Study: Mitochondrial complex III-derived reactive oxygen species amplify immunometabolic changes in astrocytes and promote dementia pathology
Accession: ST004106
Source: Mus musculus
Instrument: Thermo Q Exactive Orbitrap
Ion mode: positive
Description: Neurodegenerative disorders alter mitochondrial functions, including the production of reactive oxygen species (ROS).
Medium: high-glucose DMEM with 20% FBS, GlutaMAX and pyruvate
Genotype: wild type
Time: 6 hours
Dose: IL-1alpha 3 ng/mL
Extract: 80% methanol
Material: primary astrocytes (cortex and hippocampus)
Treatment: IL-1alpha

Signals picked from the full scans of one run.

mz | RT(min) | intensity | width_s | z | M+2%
498.250 | 7.31 | 7.4e4 | 11 | 1 | -
516.261 | 7.31 | 7.3e4 | 9 | - | -
700.418 | 7.31 | 7.3e4 | 7 | 1 | -
382.210 | 7.31 | 6.9e4 | 7 | - | -
350.712 | 7.31 | 5.3e4 | 6 | - | -
170.081 | 7.31 | 4.8e4 | 7 | - | -
220.069 | 7.31 | 4.4e4 | 10 | - | -
580.240 | 7.31 | 3.5e4 | 7 | - | -
117.113 | 7.33 | 1.5e5 | 54 | - | -
153.090 | 7.33 | 8.1e4 | 55 | - | -
270.148 | 7.33 | 6.2e4 | 14 | - | -
258.119 | 7.33 | 4.8e4 | 19 | - | -
115.075 | 7.33 | 4.4e4 | 17 | - | -
334.100 | 7.33 | 4.3e4 | 15 | - | -
448.175 | 7.33 | 4.2e4 | 31 | - | -
602.235 | 7.33 | 3.6e4 | 10 | - | -
86.099 | 7.35 | 4.9e4 | 11 | - | -
206.087 | 7.35 | 4.7e4 | 10 | - | -
531.161 | 7.35 | 4.2e4 | 26 | - | -
337.176 | 7.35 | 3.4e4 | 10 | - | -
365.158 | 7.35 | 3.3e4 | 14 | - | -
89.060 | 7.37 | 5.6e4 | 164 | - | -
178.053 | 7.37 | 4.3e4 | 12 | - | -
489.213 | 7.37 | 3.5e4 | 10 | - | -
155.087 | 7.37 | 3.0e4 | 41 | - | -
407.223 | 7.39 | 1.0e5 | 11 | 1 | -
317.155 | 7.39 | 6.4e4 | 11 | - | -
338.104 | 7.39 | 4.4e4 | 25 | - | -
136.021 | 7.39 | 3.2e4 | 5 | - | -
359.078 | 7.39 | 2.9e4 | 14 | - | -
491.192 | 7.41 | 2.9e4 | 5 | - | -
171.076 | 7.43 | 3.1e5 | 13 | 1 | -
358.131 | 7.43 | 4.4e4 | 9 | - | -
418.140 | 7.43 | 4.2e4 | 10 | - | -
336.149 | 7.43 | 4.0e4 | 8 | - | -
244.066 | 7.43 | 3.9e4 | 23 | - | -
146.081 | 7.45 | 2.4e5 | 13 | - | -
160.108 | 7.45 | 9.7e4 | 11 | - | -
168.062 | 7.45 | 5.7e4 | 10 | - | -
319.079 | 7.45 | 4.3e4 | 34 | - | -
440.122 | 7.45 | 3.3e4 | 6 | - | -
246.082 | 7.48 | 1.3e5 | 13 | - | -
416.212 | 7.48 | 6.2e4 | 13 | - | -
481.118 | 7.48 | 2.9e4 | 8 | - | -
227.037 | 7.50 | 1.9e5 | 14 | 1 | 14
138.055 | 7.50 | 1.7e5 | 15 | - | -
150.058 | 7.52 | 3.8e5 | 4 | - | -
178.086 | 7.52 | 3.1e5 | 13 | 1 | -
128.953 | 7.52 | 8.0e4 | 48 | - | -
176.128 | 7.52 | 7.0e4 | 35 | - | -
269.010 | 7.52 | 5.5e4 | 29 | - | -
369.049 | 7.52 | 4.2e4 | 9 | - | -
247.003 | 7.54 | 3.6e5 | 48 | 1 | 13
264.017 | 7.54 | 5.5e4 | 28 | - | -
308.007 | 7.54 | 5.5e4 | 28 | - | -
206.087 | 7.54 | 4.5e4 | 6 | - | -
183.028 | 7.54 | 4.2e4 | 29 | - | -
348.038 | 7.56 | 1.3e5 | 28 | 1 | 33
262.977 | 7.56 | 4.4e4 | 45 | - | -
165.001 | 7.56 | 3.8e4 | 35 | - | -
313.018 | 7.56 | 3.7e4 | 54 | - | -
203.183 | 7.56 | 3.0e4 | 64 | - | -
90.091 | 7.58 | 2.6e5 | 19 | - | -
306.028 | 7.58 | 1.6e5 | 28 | 1 | 28
225.020 | 7.58 | 1.5e5 | 26 | 1 | -
199.041 | 7.58 | 1.0e5 | 30 | - | -
181.031 | 7.58 | 7.1e4 | 25 | - | -
432.008 | 7.58 | 6.6e4 | 16 | 1 | -
276.144 | 7.58 | 6.1e4 | 24 | - | -
389.015 | 7.58 | 5.4e4 | 45 | - | -
281.031 | 7.58 | 3.9e4 | 25 | - | -
349.124 | 7.58 | 2.9e4 | 10 | - | -
294.154 | 7.60 | 3.2e5 | 29 | 1 | -
328.138 | 7.60 | 2.2e5 | 13 | 1 | -
313.000 | 7.60 | 7.9e4 | 28 | - | -
330.973 | 7.60 | 4.3e4 | 28 | - | -
347.005 | 7.60 | 4.3e4 | 14 | - | -
207.124 | 7.60 | 3.9e4 | 53 | - | -
201.039 | 7.60 | 3.1e4 | 28 | - | -
350.095 | 7.62 | 1.0e5 | 19 | 1 | -
350.018 | 7.62 | 8.4e4 | 29 | 1 | 29
245.160 | 7.62 | 7.3e4 | 14 | - | -
391.072 | 7.62 | 6.2e4 | 18 | - | -
205.086 | 7.62 | 4.2e4 | 9 | - | -
194.117 | 7.64 | 2.7e5 | 109 | - | -
170.117 | 7.64 | 1.1e5 | 15 | - | -
205.107 | 7.64 | 5.9e4 | 13 | - | -
227.018 | 7.64 | 3.8e4 | 29 | - | -
328.113 | 7.66 | 2.5e5 | 16 | 1 | 13
309.069 | 7.66 | 1.6e5 | 18 | 1 | 18
451.080 | 7.66 | 6.4e4 | 16 | - | -
132.081 | 7.66 | 5.6e4 | 16 | - | -
170.060 | 7.66 | 5.2e4 | 14 | - | -
350.120 | 7.66 | 4.5e4 | 13 | - | -
130.065 | 7.66 | 4.3e4 | 18 | - | -
161.117 | 7.66 | 3.3e4 | 88 | - | -
309.119 | 7.66 | 2.9e4 | 9 | - | -
146.060 | 7.69 | 1.9e5 | 15 | - | -
118.065 | 7.69 | 1.2e5 | 14 | - | -
249.061 | 7.69 | 1.2e5 | 15 | - | -
144.081 | 7.69 | 1.2e5 | 16 | - | -
159.091 | 7.69 | 9.9e4 | 14 | - | -
112.050 | 7.69 | 8.7e4 | 19 | - | -
194.084 | 7.69 | 7.1e4 | 26 | - | -
244.092 | 7.71 | 1.5e5 | 14 | - | -
150.052 | 7.71 | 1.4e5 | 15 | - | -
398.099 | 7.71 | 1.1e5 | 13 | 1 | -
206.094 | 7.71 | 5.1e4 | 16 | - | -
302.145 | 7.71 | 5.0e4 | 10 | - | -
150.050 | 7.71 | 4.6e4 | 16 | - | -
312.021 | 7.71 | 4.3e4 | 33 | - | -
327.007 | 7.71 | 3.7e4 | 45 | - | -
480.102 | 7.71 | 3.5e4 | 11 | - | -
246.095 | 7.71 | 3.3e4 | 6 | - | -
331.065 | 7.71 | 3.0e4 | 16 | - | -
316.136 | 7.71 | 2.9e4 | 23 | - | -
273.075 | 7.73 | 3.0e5 | 13 | 1 | 18
343.060 | 7.73 | 1.4e5 | 10 | - | -
376.117 | 7.73 | 1.1e5 | 11 | - | -
194.022 | 7.73 | 8.6e4 | 15 | - | -
436.138 | 7.73 | 4.6e4 | 11 | - | -
266.074 | 7.73 | 4.5e4 | 11 | - | -
381.099 | 7.73 | 3.4e4 | 8 | - | -
315.052 | 7.73 | 3.2e4 | 10 | - | -
165.062 | 7.73 | 3.0e4 | 9 | - | -
321.078 | 7.75 | 1.7e5 | 10 | 1 | 20
295.057 | 7.75 | 1.7e5 | 13 | 1 | 17
336.033 | 7.75 | 1.5e5 | 14 | - | -
396.042 | 7.75 | 1.4e5 | 14 | 1 | 27
313.055 | 7.75 | 9.7e4 | 16 | - | -
182.077 | 7.75 | 9.6e4 | 88 | - | -
254.080 | 7.75 | 9.4e4 | 15 | - | -
354.031 | 7.75 | 5.9e4 | 14 | - | -
355.065 | 7.75 | 5.5e4 | 15 | - | -
224.112 | 7.75 | 5.3e4 | 18 | - | -
359.024 | 7.75 | 4.6e4 | 14 | - | -
478.045 | 7.75 | 4.4e4 | 14 | - | -
525.168 | 7.75 | 4.3e4 | 9 | - | -
470.129 | 7.75 | 3.6e4 | 8 | - | -
213.054 | 7.75 | 3.4e4 | 13 | - | -
165.044 | 7.77 | 1.2e5 | 54 | - | -
270.004 | 7.77 | 7.1e4 | 18 | - | -
312.070 | 7.77 | 6.5e4 | 16 | - | -
315.034 | 7.77 | 3.7e4 | 13 | - | -
425.063 | 7.77 | 3.6e4 | 10 | - | -
538.053 | 7.77 | 3.6e4 | 14 | - | -
141.066 | 7.79 | 3.6e5 | 14 | - | -
357.044 | 7.79 | 5.5e4 | 15 | - | -
497.077 | 7.79 | 4.4e4 | 13 | - | -
203.102 | 7.79 | 3.3e4 | 13 | - | -
186.076 | 7.81 | 3.1e4 | 65 | - | -
225.083 | 7.83 | 3.3e4 | 72 | - | -
165.038 | 7.83 | 3.0e4 | 83 | - | -
118.122 | 7.85 | 3.5e4 | 45 | - | -
185.065 | 7.85 | 3.0e4 | 21 | - | -
165.064 | 7.85 | 2.9e4 | 46 | - | -
201.052 | 7.87 | 3.6e4 | 9 | - | -
327.067 | 7.87 | 3.1e4 | 11 | - | -
440.055 | 7.90 | 5.3e4 | 20 | - | -
244.033 | 7.90 | 3.6e4 | 45 | - | -
165.044 | 7.92 | 1.3e5 | 58 | - | -
337.022 | 7.92 | 8.7e4 | 22 | - | -
372.186 | 7.92 | 6.3e4 | 14 | - | -
129.102 | 7.92 | 6.2e4 | 21 | - | -
206.069 | 7.94 | 5.7e4 | 17 | - | -
276.126 | 7.94 | 3.8e4 | 11 | - | -
278.015 | 7.94 | 3.4e4 | 17 | - | -
216.993 | 7.94 | 3.2e4 | 15 | - | -
206.067 | 7.96 | 6.5e4 | 71 | - | -
318.015 | 7.96 | 3.4e4 | 14 | - | -
253.051 | 7.98 | 2.0e5 | 17 | 1 | 28
468.068 | 7.98 | 7.9e4 | 14 | 1 | 39
410.039 | 7.98 | 4.6e4 | 14 | - | -
235.003 | 7.98 | 4.3e4 | 15 | - | -
379.050 | 7.98 | 3.9e4 | 20 | - | -
412.018 | 7.98 | 3.6e4 | 12 | - | -
279.011 | 7.98 | 3.3e4 | 15 | - | -
733.556 | 7.98 | 2.9e4 | 14 | - | -
295.062 | 8.00 | 2.5e5 | 16 | 1 | 31
277.014 | 8.00 | 2.2e5 | 17 | - | -
195.011 | 8.00 | 1.8e5 | 15 | 1 | 15
185.059 | 8.00 | 1.8e5 | 230 | - | -
339.052 | 8.00 | 1.5e5 | 17 | 1 | 29
165.044 | 8.00 | 1.4e5 | 45 | - | -
305.162 | 8.00 | 1.1e5 | 11 | - | -
366.049 | 8.00 | 1.1e5 | 11 | 1 | -
135.003 | 8.00 | 1.1e5 | 12 | - | -
337.072 | 8.00 | 9.0e4 | 17 | 1 | 27
367.033 | 8.00 | 7.7e4 | 14 | - | -
307.024 | 8.00 | 7.6e4 | 12 | - | -
166.072 | 8.00 | 7.4e4 | 15 | - | -
282.119 | 8.00 | 6.7e4 | 17 | - | -
369.012 | 8.00 | 6.7e4 | 11 | - | -
314.056 | 8.00 | 6.7e4 | 19 | - | -
449.036 | 8.00 | 6.4e4 | 12 | 1 | -
243.983 | 8.00 | 6.3e4 | 27 | - | -
324.038 | 8.00 | 6.1e4 | 11 | - | -
206.087 | 8.00 | 5.0e4 | 17 | - | -
358.046 | 8.00 | 4.3e4 | 17 | - | -
509.045 | 8.00 | 4.2e4 | 16 | - | -
359.017 | 8.00 | 3.9e4 | 15 | - | -
369.030 | 8.00 | 3.8e4 | 9 | - | -
252.011 | 8.00 | 3.5e4 | 15 | - | -
214.056 | 8.00 | 3.2e4 | 19 | - | -
230.087 | 8.00 | 3.2e4 | 11 | - | -
408.060 | 8.00 | 2.9e4 | 9 | - | -
539.055 | 8.00 | 2.9e4 | 6 | - | -
148.097 | 8.02 | 3.5e5 | 17 | - | -
316.036 | 8.02 | 8.1e4 | 17 | - | -
227.087 | 8.02 | 5.0e4 | 32 | - | -
341.031 | 8.04 | 1.1e5 | 17 | 1 | -
166.107 | 8.04 | 7.9e4 | 15 | - | -
297.041 | 8.04 | 6.7e4 | 19 | - | -
222.001 | 8.04 | 3.5e4 | 48 | - | -
336.039 | 8.06 | 5.1e4 | 17 | - | -
294.028 | 8.06 | 3.5e4 | 20 | - | -
438.057 | 8.08 | 1.1e5 | 22 | - | -
378.049 | 8.08 | 1.0e5 | 20 | - | -
419.025 | 8.08 | 7.0e4 | 19 | - | -
439.059 | 8.08 | 6.2e4 | 19 | - | -
157.061 | 8.08 | 5.6e4 | 16 | - | -
380.046 | 8.08 | 3.7e4 | 22 | - | -
144.032 | 8.08 | 3.3e4 | 69 | - | -
228.097 | 8.10 | 3.9e4 | 17 | - | -
479.033 | 8.10 | 3.9e4 | 20 | - | -
165.060 | 8.14 | 5.2e4 | 59 | - | -
394.080 | 8.14 | 4.3e4 | 9 | - | -
432.008 | 8.14 | 3.2e4 | 9 | - | -
130.123 | 8.16 | 2.9e4 | 27 | - | -
158.081 | 8.19 | 5.6e4 | 45 | - | -
446.072 | 8.19 | 4.1e4 | 27 | - | -
118.081 | 8.21 | 1.8e5 | 17 | - | -
304.061 | 8.21 | 1.8e5 | 21 | 1 | 18
206.087 | 8.21 | 6.3e4 | 29 | - | -
366.067 | 8.21 | 4.3e4 | 24 | - | -
367.101 | 8.21 | 4.2e4 | 19 | - | -
224.056 | 8.21 | 3.8e4 | 14 | - | -
379.117 | 8.21 | 3.8e4 | 11 | - | -
364.070 | 8.23 | 1.5e5 | 22 | - | -
368.078 | 8.23 | 8.7e4 | 16 | - | -
245.149 | 8.23 | 5.8e4 | 16 | - | -
118.075 | 8.23 | 5.1e4 | 5 | - | -
301.041 | 8.23 | 4.1e4 | 19 | - | -
401.125 | 8.23 | 3.2e4 | 10 | - | -
325.072 | 8.23 | 3.1e4 | 17 | - | -
118.082 | 8.25 | 3.3e5 | 14 | - | -
260.097 | 8.25 | 1.4e5 | 15 | - | -
279.058 | 8.25 | 1.2e5 | 16 | - | -
280.099 | 8.25 | 1.1e5 | 19 | - | -
399.145 | 8.25 | 7.4e4 | 10 | - | -
375.145 | 8.25 | 7.4e4 | 11 | 1 | -
118.093 | 8.25 | 6.9e4 | 17 | - | -
423.107 | 8.25 | 6.2e4 | 12 | - | -
218.087 | 8.25 | 5.9e4 | 12 | - | -
456.203 | 8.25 | 4.5e4 | 10 | - | -
187.108 | 8.25 | 3.6e4 | 29 | - | -
383.114 | 8.25 | 3.3e4 | 9 | - | -
503.130 | 8.25 | 3.2e4 | 10 | - | -
136.043 | 8.25 | 3.1e4 | 10 | - | -
202.074 | 8.25 | 3.0e4 | 9 | - | -
345.062 | 8.25 | 3.0e4 | 15 | - | -
317.155 | 8.27 | 3.8e5 | 11 | 1 | 13
298.161 | 8.27 | 2.2e5 | 10 | 1 | -
181.028 | 8.27 | 1.9e5 | 169 | - | -
322.109 | 8.27 | 1.8e5 | 19 | - | -
361.119 | 8.27 | 1.1e5 | 12 | - | -
234.077 | 8.27 | 1.1e5 | 17 | - | -
366.099 | 8.27 | 1.1e5 | 17 | - | -
421.127 | 8.27 | 1.0e5 | 12 | 1 | 29
222.108 | 8.27 | 1.0e5 | 12 | - | -
162.050 | 8.27 | 9.8e4 | 14 | - | -
396.195 | 8.27 | 9.6e4 | 7 | - | -
343.083 | 8.27 | 7.8e4 | 16 | - | -
341.104 | 8.27 | 7.7e4 | 16 | 1 | -
364.119 | 8.27 | 6.9e4 | 16 | - | -
323.111 | 8.27 | 6.6e4 | 17 | - | -
323.093 | 8.27 | 5.9e4 | 17 | - | -
377.092 | 8.27 | 4.9e4 | 10 | - | -
474.214 | 8.27 | 4.9e4 | 7 | - | -
385.094 | 8.27 | 4.9e4 | 16 | - | -
420.143 | 8.27 | 4.5e4 | 12 | - | -
522.163 | 8.27 | 4.5e4 | 15 | - | -
324.088 | 8.27 | 3.9e4 | 19 | - | -
320.085 | 8.27 | 3.4e4 | 16 | - | -
188.091 | 8.27 | 3.3e4 | 34 | - | -
398.162 | 8.27 | 3.1e4 | 6 | - | -
538.193 | 8.27 | 2.9e4 | 7 | - | -
116.073 | 8.29 | 2.8e5 | 14 | - | -
222.059 | 8.29 | 2.4e5 | 15 | - | -
374.213 | 8.29 | 1.9e5 | 9 | 1 | -
156.102 | 8.29 | 1.8e5 | 15 | - | -
320.142 | 8.29 | 1.4e5 | 11 | - | -
116.076 | 8.29 | 1.2e5 | 11 | - | -
339.137 | 8.29 | 9.9e4 | 11 | - | -
263.135 | 8.29 | 9.0e4 | 14 | - | -
365.071 | 8.29 | 6.4e4 | 20 | - | -
96.081 | 8.29 | 5.5e4 | 15 | - | -
116.078 | 8.29 | 5.3e4 | 4 | - | -
282.079 | 8.29 | 5.2e4 | 17 | - | -
418.177 | 8.29 | 4.9e4 | 7 | - | -
223.058 | 8.29 | 4.6e4 | 17 | - | -
355.111 | 8.29 | 4.6e4 | 10 | - | -
322.059 | 8.29 | 4.4e4 | 20 | - | -
281.100 | 8.29 | 3.8e4 | 11 | - | -
368.096 | 8.29 | 3.6e4 | 10 | - | -
169.079 | 8.29 | 3.1e4 | 85 | - | -
506.081 | 8.29 | 3.1e4 | 24 | - | -
200.076 | 8.31 | 1.9e5 | 15 | - | -
372.197 | 8.31 | 1.4e5 | 9 | - | -
244.078 | 8.31 | 8.0e4 | 17 | - | -
394.179 | 8.31 | 7.5e4 | 10 | - | -
478.185 | 8.31 | 5.0e4 | 10 | - | -
370.182 | 8.31 | 4.2e4 | 10 | - | -
318.127 | 8.31 | 3.5e4 | 11 | - | -
250.050 | 8.31 | 3.4e4 | 11 | - | -
344.084 | 8.31 | 3.1e4 | 14 | - | -
198.087 | 8.33 | 1.8e5 | 15 | - | -
315.139 | 8.33 | 1.4e5 | 11 | 1 | -
296.145 | 8.33 | 9.2e4 | 10 | - | -
324.106 | 8.33 | 5.3e4 | 19 | - | -
192.074 | 8.33 | 5.0e4 | 15 | - | -
95.044 | 8.33 | 3.9e4 | 84 | - | -
320.035 | 8.33 | 3.8e4 | 20 | - | -
246.094 | 8.33 | 3.7e4 | 10 | - | -
198.061 | 8.35 | 1.2e5 | 15 | - | -
219.097 | 8.35 | 1.1e5 | 14 | - | -
337.121 | 8.35 | 7.9e4 | 9 | - | -
164.092 | 8.35 | 7.3e4 | 16 | - | -
465.105 | 8.35 | 7.3e4 | 22 | - | -
160.034 | 8.35 | 4.1e4 | 12 | - | -
467.102 | 8.35 | 3.6e4 | 22 | - | -
359.103 | 8.35 | 3.5e4 | 15 | - | -
154.061 | 8.35 | 2.9e4 | 7 | - | -
160.097 | 8.37 | 9.0e4 | 16 | - | -
224.112 | 8.37 | 6.3e4 | 17 | - | -
286.033 | 8.37 | 6.1e4 | 23 | - | -
258.082 | 8.37 | 6.0e4 | 14 | - | -
242.062 | 8.37 | 5.1e4 | 14 | - | -
313.124 | 8.37 | 3.9e4 | 10 | - | -
122.060 | 8.37 | 3.5e4 | 152 | - | -
320.094 | 8.37 | 3.4e4 | 11 | - | -
70.065 | 8.39 | 1.9e5 | 15 | - | -
116.067 | 8.39 | 1.5e5 | 10 | - | -
157.097 | 8.39 | 1.4e5 | 14 | - | -
165.056 | 8.39 | 1.3e5 | 44 | - | -
180.109 | 8.39 | 4.6e4 | 21 | - | -
216.071 | 8.39 | 3.8e4 | 16 | - | -
204.142 | 8.39 | 3.0e4 | 8 | - | -
261.069 | 8.41 | 1.8e5 | 14 | - | -
220.043 | 8.41 | 5.8e4 | 14 | - | -
302.045 | 8.41 | 4.9e4 | 14 | - | -
466.106 | 8.41 | 3.8e4 | 24 | - | -
166.064 | 8.41 | 3.3e4 | 45 | - | -
84.081 | 8.43 | 1.3e5 | 271 | - | -
362.054 | 8.43 | 6.0e4 | 13 | - | -
252.082 | 8.43 | 4.0e4 | 28 | - | -
237.063 | 8.43 | 2.9e4 | 10 | - | -
202.056 | 8.48 | 2.0e5 | 125 | - | -
165.058 | 8.48 | 1.4e5 | 127 | - | -
158.092 | 8.48 | 1.1e5 | 14 | - | -
294.093 | 8.48 | 9.8e4 | 16 | - | -
328.160 | 8.48 | 6.7e4 | 9 | - | -
393.010 | 8.48 | 3.2e4 | 19 | - | -
224.088 | 8.50 | 2.8e5 | 226 | 1 | -
141.066 | 8.50 | 1.9e5 | 20 | - | -
253.066 | 8.50 | 1.2e5 | 15 | - | -
82.997 | 8.50 | 7.2e4 | 156 | - | -
275.048 | 8.50 | 4.7e4 | 14 | - | -
228.072 | 8.50 | 3.8e4 | 64 | - | -
204.053 | 8.50 | 3.3e4 | 54 | - | -
106.037 | 8.50 | 2.9e4 | 74 | - | -
235.066 | 8.52 | 1.9e5 | 14 | - | -
168.025 | 8.52 | 8.1e4 | 21 | - | -
257.048 | 8.52 | 6.0e4 | 13 | - | -
204.086 | 8.52 | 4.7e4 | 74 | - | -
107.967 | 8.52 | 4.3e4 | 30 | - | -
230.158 | 8.52 | 4.0e4 | 16 | - | -
165.062 | 8.52 | 3.3e4 | 29 | - | -
179.063 | 8.52 | 3.1e4 | 48 | - | -
294.043 | 8.52 | 2.9e4 | 10 | - | -
209.052 | 8.54 | 3.0e5 | 19 | 1 | 16
309.041 | 8.54 | 1.9e5 | 72 | - | -
168.051 | 8.54 | 1.9e5 | 178 | - | -
207.028 | 8.54 | 9.9e4 | 34 | - | -
165.044 | 8.56 | 1.3e5 | 40 | - | -
199.041 | 8.56 | 1.2e5 | 29 | - | -
268.032 | 8.56 | 4.6e4 | 35 | - | -
226.021 | 8.56 | 4.5e4 | 29 | - | -
351.019 | 8.56 | 4.3e4 | 24 | - | -
323.041 | 8.56 | 4.0e4 | 20 | - | -
389.997 | 8.56 | 3.7e4 | 14 | - | -
326.023 | 8.56 | 3.0e4 | 14 | - | -
229.154 | 8.58 | 3.3e5 | 16 | - | -
311.020 | 8.58 | 1.7e5 | 31 | 1 | 37
162.076 | 8.58 | 1.2e5 | 8 | - | -
308.025 | 8.58 | 6.8e4 | 26 | - | -
311.038 | 8.58 | 5.4e4 | 30 | - | -
262.128 | 8.58 | 4.8e4 | 23 | - | -
147.076 | 8.58 | 3.9e4 | 26 | - | -
200.042 | 8.58 | 3.7e4 | 20 | - | -
